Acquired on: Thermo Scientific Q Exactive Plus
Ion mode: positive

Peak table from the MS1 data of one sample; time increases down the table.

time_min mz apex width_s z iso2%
10.50 515.5566 1.0e6 4 - -
10.50 528.0759 1.0e6 6 2 -
10.50 523.8194 9.5e5 6 2 -
10.50 524.0700 9.1e5 5 - -
10.50 519.5627 8.7e5 5 2 -
10.50 703.7651 7.2e5 6 3 -
10.50 543.0891 7.0e5 4 - -
10.50 513.8134 6.8e5 6 2 -
10.50 538.8330 6.6e5 4 - -
10.50 514.0646 6.2e5 6 - -
10.51 534.0745 2.7e6 4 - -
10.51 538.3313 2.6e6 4 1 -
10.51 546.8445 2.5e6 4 - -
10.51 533.8236 2.5e6 4 2 -
10.51 546.5937 2.4e6 4 2 -
10.51 542.3367 2.3e6 4 2 -
10.51 538.0805 2.3e6 4 2 -
10.51 542.5878 2.2e6 4 - -
10.51 536.9918 1.4e6 6 3 -
10.51 497.7843 1.0e6 6 - -
10.51 519.8137 1.0e6 4 - -
10.51 583.3476 9.7e5 4 2 -
10.51 728.4558 8.3e5 4 3 -
10.51 534.5767 7.6e5 4 - -
10.51 515.8072 5.8e5 4 - -
10.53 556.0075 1.6e6 4 3 -
10.53 526.2853 1.2e6 8 2 -
10.53 544.6560 1.0e6 3 3 -
10.53 550.6663 9.8e5 4 3 -
10.53 524.8198 6.8e5 6 2 -
10.54 329.1833 9.4e5 4 - -
10.54 652.3168 7.6e5 4 1 -
10.54 635.3772 5.3e5 4 - -
10.55 543.3386 3.0e6 6 2 -
10.55 557.8514 2.7e6 4 - -
10.55 553.5944 2.6e6 3 - -
10.55 549.3379 2.4e6 4 1 -
10.55 543.5895 2.4e6 6 - -
10.55 557.6006 2.3e6 3 2 -
10.55 553.3436 2.3e6 3 2 -
10.55 549.0870 2.3e6 3 2 -
10.55 545.0811 2.2e6 4 2 -
10.55 562.6093 2.1e6 3 - -
10.55 554.8089 1.9e6 5 2 -
10.55 544.8301 1.9e6 4 2 -
10.55 546.2949 1.1e6 5 2 -
10.55 535.0766 1.1e6 4 - -
10.55 539.0823 1.0e6 6 2 -
10.55 526.3123 1.0e6 5 2 -
10.55 530.8199 9.8e5 5 2 -
10.55 530.5692 9.3e5 4 2 -
10.55 229.1435 9.3e5 5 - -
10.55 534.8260 9.3e5 6 2 -
10.55 526.5631 8.7e5 4 - -
10.55 743.1309 8.4e5 3 3 -
10.55 558.3534 8.4e5 3 - -
10.55 562.8599 7.6e5 3 - -
10.55 544.0912 7.3e5 5 - -
10.55 549.8394 7.0e5 4 - -
10.55 525.0710 7.0e5 6 - -
10.55 554.0964 6.8e5 4 - -
10.55 718.4400 6.6e5 5 3 -
10.57 551.6671 1.3e6 6 3 -
10.57 535.8265 7.5e5 6 2 -
10.57 536.0773 6.8e5 6 - -
10.58 576.3584 4.0e6 9 3 -
10.58 570.6829 1.5e6 4 3 -
10.58 475.2322 1.3e6 4 1 -
10.58 565.0074 1.2e6 4 - -
10.58 559.3321 1.0e6 9 3 -
10.58 565.6761 6.2e5 4 - -
10.58 452.3115 5.8e5 6 1 -
10.59 572.8635 4.2e6 4 2 -
10.59 568.8576 2.5e6 3 - -
10.59 560.3447 2.5e6 3 - -
10.59 564.6011 2.4e6 3 - -
10.59 556.0878 2.3e6 3 - -
10.59 568.6068 2.2e6 3 2 -
10.59 554.5963 2.2e6 6 - -
10.59 554.3456 2.2e6 6 2 -
10.59 560.0937 2.2e6 3 2 -
10.59 292.1575 2.2e6 7 1 5
10.59 564.3501 2.0e6 3 2 -
10.59 555.8368 2.0e6 3 - -
10.59 573.6157 1.5e6 4 - -
10.59 548.2983 1.2e6 9 2 -
10.59 537.5697 1.0e6 4 - -
10.59 519.7971 9.7e5 6 - -
10.59 541.5757 9.7e5 5 2 -
10.59 546.0829 9.5e5 4 - -
10.59 550.0887 9.2e5 6 2 -
10.59 510.7823 8.3e5 6 2 -
10.59 569.3593 8.3e5 3 - -
10.59 545.8324 7.9e5 6 2 -
10.59 565.1026 7.8e5 4 - -
10.59 541.8268 7.8e5 5 - -
10.59 605.3606 7.4e5 4 2 -
10.59 555.0980 7.1e5 6 - -
10.59 556.5899 7.0e5 4 - -
10.59 560.8462 6.5e5 4 - -
